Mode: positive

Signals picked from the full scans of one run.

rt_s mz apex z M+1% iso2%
1023 698.647 1.0e2 - - -
1024 959.552 4.2e2 1 62 21
1024 312.322 5.1e2 - - -
1027 620.595 1.0e2 - - -
1028 648.622 9.4e1 - - -
1028 608.596 9.5e1 - - -
1029 636.623 9.5e1 - - -
1030 622.616 9.6e1 - - -
1030 592.569 1.1e2 - - -
1030 608.587 9.9e1 - - -
1031 594.586 9.3e1 1 62 -
1032 580.562 9.9e1 - - -
1032 606.581 9.6e1 - - -
1032 632.590 9.1e1 - - -
1035 604.558 9.4e1 - - -
1036 594.580 9.8e1 - - -
1038 648.623 9.0e1 - - -
1040 750.507 1.6e3 1 50 14
1040 708.499 8.4e2 1 46 15
1040 764.520 7.8e2 1 49 -
1040 685.425 5.0e2 1 48 11
1040 694.484 4.7e2 1 50 -
1040 663.445 4.5e2 1 45 -
1040 763.503 4.2e2 - - -
1040 742.484 2.6e2 1 57 15
1040 736.538 1.4e2 1 52 -
1040 663.441 4.2e2 1 48 -
1041 747.515 1.4e2 - - -
1041 736.526 1.1e2 - - -
1041 680.467 1.0e2 - - -
1043 648.617 9.5e1 - - -
1044 580.565 9.4e1 1 55 -
1046 650.628 9.4e1 - - -
1048 594.577 9.8e1 - - -
1048 634.610 9.6e1 - - -
1048 618.577 9.1e1 - - -
1049 608.596 1.1e2 - - -
1049 632.590 9.9e1 - - -
1050 797.502 1.0e3 1 48 15
1050 792.545 2.9e2 1 57 -
1050 813.476 1.2e2 1 52 -
1050 731.428 9.1e1 - - -
1051 771.461 1.0e2 - - -
1051 606.587 9.6e1 - - -
1052 636.618 9.0e1 - - -
1052 650.639 8.9e1 - - -
1053 608.594 9.8e1 - - -
1055 171.182 4.1e2 1 13 -
1055 201.230 9.6e1 - - -
1055 144.978 4.8e2 1 9 -
1055 100.111 2.1e2 - - -
1056 105.954 9.2e1 - - -
1059 622.595 9.2e1 - - -
1062 604.559 9.0e1 - - -
1063 606.574 1.0e2 - - -
1063 646.604 9.1e1 - - -
1063 622.609 1.0e2 - - -
1063 592.566 9.4e1 - - -
1064 634.608 9.1e1 - - -
1064 608.598 1.0e2 - - -
1065 622.601 1.0e2 - - -
1065 650.635 9.6e1 - - -
1065 580.562 9.3e1 - - -
1066 594.581 9.3e1 - - -
1068 146.980 2.7e2 - - -
1068 103.956 1.9e2 - - -
1068 620.601 9.0e1 - - -
1069 490.808 9.5e2 1 27 -
1069 449.785 5.7e2 1 29 -
1069 494.801 3.7e2 - - -
1069 486.812 2.3e2 1 40 106
1069 467.795 1.9e2 - - -
1069 184.983 4.2e2 - - -
1069 149.952 3.2e2 - - -
1069 151.950 1.7e2 - - -
1069 153.951 1.5e2 - - -
1069 115.965 1.3e2 - - -
1070 421.791 1.3e2 - - -
1070 186.957 2.4e2 - - -
1070 243.884 2.1e2 - - -
1070 303.883 1.1e2 - - -
1071 241.881 4.8e2 - - -
1072 154.984 1.4e2 - - -
1072 242.885 1.0e2 - - -
1073 213.889 9.3e1 - - -
1073 131.931 9.9e1 - - -
1075 158.958 4.9e2 - - -
1076 128.951 1.9e2 1 12 -
1076 182.982 1.9e2 - - -
1077 110.017 2.1e2 - - -
1079 111.980 1.2e2 - - -
1080 154.989 1.6e2 - - -
1080 130.965 2.8e2 - - -
1081 111.976 1.2e2 - - -
1082 258.884 1.8e2 - - -
1084 113.960 6.1e2 - - -
1086 141.954 6.2e2 - - -
1092 246.862 1.9e2 - - -
1096 258.885 1.2e2 - - -
1116 158.960 9.3e1 - - -
